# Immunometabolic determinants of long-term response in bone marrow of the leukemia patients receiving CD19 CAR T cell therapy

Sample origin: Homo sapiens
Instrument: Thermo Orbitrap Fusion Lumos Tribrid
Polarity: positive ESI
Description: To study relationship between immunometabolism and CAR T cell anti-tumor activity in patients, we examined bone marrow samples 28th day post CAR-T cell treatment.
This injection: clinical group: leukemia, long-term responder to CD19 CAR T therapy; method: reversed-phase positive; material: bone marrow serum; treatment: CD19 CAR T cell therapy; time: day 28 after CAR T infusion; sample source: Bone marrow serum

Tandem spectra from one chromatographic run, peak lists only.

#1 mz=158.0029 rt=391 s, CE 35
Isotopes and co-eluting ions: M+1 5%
56.9647, 4; 60.9862, 22; 75.9351, 11; 78.9967, 100; 80.9448, 5; 97.0073, 93; 106.9916, 51; 116.9660, 5; 125.0021, 22

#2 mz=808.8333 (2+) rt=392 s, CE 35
445.2512, 27; 645.3298, 26; 646.3334, 33; 760.8455, 54; 761.3486, 25; 810.3356, 100; 810.8381, 20; 906.4849, 26; 907.4893, 20; 1079.5331, 23

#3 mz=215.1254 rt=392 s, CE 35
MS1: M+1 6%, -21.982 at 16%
43.0177, 8; 44.0405, 5; 75.0258, 7; 78.8816, 5; 81.0696, 11; 93.0364, 7; 95.0851, 8; 212.0820, 5; 215.1247, 100

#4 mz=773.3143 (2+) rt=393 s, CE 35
242.0765, 17; 445.2507, 29; 574.2930, 23; 645.3300, 49; 724.3248, 94; 724.8261, 42; 758.4138, 28; 773.3129, 100; 905.4818, 23; 1077.5300, 20

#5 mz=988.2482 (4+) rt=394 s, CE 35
843.3976, 9; 881.7405, 31; 882.0749, 44; 882.4092, 37; 882.7435, 16; 919.7678, 13; 920.1034, 10; 988.2474, 100; 1194.6801, 24; 1195.6833, 18

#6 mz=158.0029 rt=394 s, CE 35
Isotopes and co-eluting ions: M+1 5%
60.9862, 11; 75.9351, 6; 78.9967, 42; 97.0072, 100; 106.9915, 23; 120.0231, 7; 125.0021, 29

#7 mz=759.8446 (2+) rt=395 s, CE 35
187.0711, 36; 238.0820, 52; 295.1036, 47; 442.1564, 31; 445.2513, 63; 574.2933, 50; 614.2042, 29; 645.3302, 100; 905.4814, 43; 1077.5295, 39

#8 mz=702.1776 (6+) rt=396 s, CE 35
120.0806, 27; 221.1284, 100; 232.1403, 45; 702.1768, 70; 792.9871, 45; 793.1878, 62; 793.3876, 50; 793.5883, 42; 908.4526, 25; 908.7036, 27

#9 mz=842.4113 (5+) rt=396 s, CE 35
120.0805, 25; 221.1283, 100; 232.1403, 43; 842.4114, 94; 990.7337, 31; 990.9839, 67; 991.2340, 93; 991.4846, 61; 991.7354, 22; 1077.5398, 21

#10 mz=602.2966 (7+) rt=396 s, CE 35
136.0751, 98; 149.6127, 37; 221.1280, 100; 232.1399, 55; 347.1665, 85; 460.2505, 49; 602.2955, 99; 661.1565, 31; 661.3259, 35; 718.3507, 29

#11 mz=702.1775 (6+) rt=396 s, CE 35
120.0805, 28; 221.1283, 98; 232.1403, 44; 702.1771, 100; 792.7870, 31; 792.9875, 70; 793.1882, 75; 793.3882, 48; 908.7033, 26; 955.2204, 27

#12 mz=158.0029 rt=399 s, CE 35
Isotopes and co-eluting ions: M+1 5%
60.9862, 19; 63.0020, 4; 70.0649, 5; 75.9351, 9; 78.9967, 100; 80.9447, 6; 93.9455, 5; 97.0072, 94; 106.9916, 51; 125.0022, 22

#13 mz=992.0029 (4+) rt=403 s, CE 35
843.7324, 3; 881.7408, 12; 882.0752, 16; 882.4092, 12; 882.7436, 4; 911.5281, 3; 920.1039, 3; 992.0023, 100; 1208.6954, 8; 1209.6982, 5

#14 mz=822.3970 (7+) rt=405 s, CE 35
232.1402, 75; 819.9688, 63; 820.1121, 91; 820.2565, 100; 820.5413, 68; 822.3993, 91; 945.6655, 67; 945.8664, 63; 995.2896, 73; 995.4910, 72

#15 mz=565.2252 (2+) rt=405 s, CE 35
89.0594, 73; 120.0803, 100; 133.0854, 50; 149.5999, 18; 149.6098, 29; 149.6201, 27; 149.6301, 16; 177.0865, 56; 547.3310, 25; 548.3351, 71

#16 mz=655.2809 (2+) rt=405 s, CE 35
118.0859, 67; 120.0805, 35; 129.1020, 56; 175.1076, 100; 187.0713, 30; 232.1290, 26; 289.1511, 56; 418.1940, 47; 489.2309, 76; 821.3335, 35

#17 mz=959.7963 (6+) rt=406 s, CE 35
145.0967, 11; 149.6122, 9; 232.1399, 17; 956.6241, 9; 956.7943, 11; 957.1253, 12; 959.7941, 100; 995.2859, 12; 1017.2956, 10; 1243.8562, 9

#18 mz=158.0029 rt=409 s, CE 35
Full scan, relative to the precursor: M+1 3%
60.9862, 21; 70.0649, 4; 75.9351, 11; 78.9967, 99; 95.0852, 5; 97.0073, 100; 106.9916, 49; 125.0022, 19

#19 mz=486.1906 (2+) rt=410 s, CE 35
120.0804, 100; 126.0115, 6; 149.5944, 7; 149.6039, 10; 149.6138, 15; 149.6240, 11; 149.6339, 6; 166.0858, 56; 178.2876, 5; 442.1210, 5

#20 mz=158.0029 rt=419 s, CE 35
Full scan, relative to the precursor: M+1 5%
60.9862, 22; 63.0018, 6; 70.0649, 5; 74.9373, 5; 75.9350, 15; 78.9967, 100; 95.0851, 5; 97.0072, 87; 106.9915, 45; 125.0021, 17

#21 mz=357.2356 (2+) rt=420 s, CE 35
73.0281, 27; 89.0594, 100; 102.0672, 15; 133.0855, 74; 155.0985, 10; 177.1118, 32; 199.1248, 13; 221.1383, 13; 340.2085, 28; 340.7103, 12

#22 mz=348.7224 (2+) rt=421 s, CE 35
89.0594, 100; 133.0855, 48; 149.5889, 22; 149.5972, 43; 149.6070, 85; 149.6172, 86; 149.6270, 51; 149.6362, 29; 169.0857, 25; 177.1121, 25

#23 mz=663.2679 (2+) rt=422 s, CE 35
106.0496, 6; 120.0805, 100; 121.0838, 5; 240.1341, 5; 253.1181, 20; 382.1719, 5; 497.1983, 6; 611.2418, 5; 740.2837, 11; 926.3464, 7

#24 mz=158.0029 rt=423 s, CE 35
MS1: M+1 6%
60.9862, 24; 63.0019, 5; 70.0648, 8; 74.9371, 7; 75.9351, 16; 78.9967, 100; 93.9455, 6; 97.0073, 96; 106.9916, 56; 125.0021, 23

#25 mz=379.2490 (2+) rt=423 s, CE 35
73.0281, 20; 87.0438, 11; 89.0594, 100; 133.0855, 52; 177.1118, 25; 178.2860, 19; 199.1248, 13; 221.1380, 13; 362.2215, 24; 362.7237, 14

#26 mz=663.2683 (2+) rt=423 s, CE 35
106.0493, 6; 120.0803, 100; 121.0837, 15; 178.2865, 19; 240.1337, 6; 253.1176, 21; 254.1207, 5; 740.2807, 7; 741.2855, 7; 927.3483, 6

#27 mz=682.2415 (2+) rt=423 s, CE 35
120.0803, 24; 482.6512, 4; 542.1873, 5; 615.7214, 4; 616.2225, 3; 629.7194, 3; 630.2161, 4; 673.2338, 3; 673.7328, 4; 682.2402, 100

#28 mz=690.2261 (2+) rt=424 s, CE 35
120.0803, 100; 121.0837, 9; 178.2883, 7; 253.1170, 9; 550.1728, 6; 550.6730, 7; 564.1699, 5; 623.7067, 6; 690.2250, 31; 979.2533, 6

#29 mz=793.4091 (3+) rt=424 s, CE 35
213.0863, 34; 514.1767, 33; 716.7226, 57; 717.0568, 52; 763.9241, 65; 764.4259, 50; 793.4062, 23; 933.0217, 100; 933.5232, 97; 934.0239, 32

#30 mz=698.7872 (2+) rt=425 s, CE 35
120.0806, 100; 177.0869, 68; 235.1078, 11; 240.1344, 11; 324.1554, 14; 382.1720, 10; 497.1989, 14; 740.2842, 24; 926.3483, 12; 1073.4153, 11
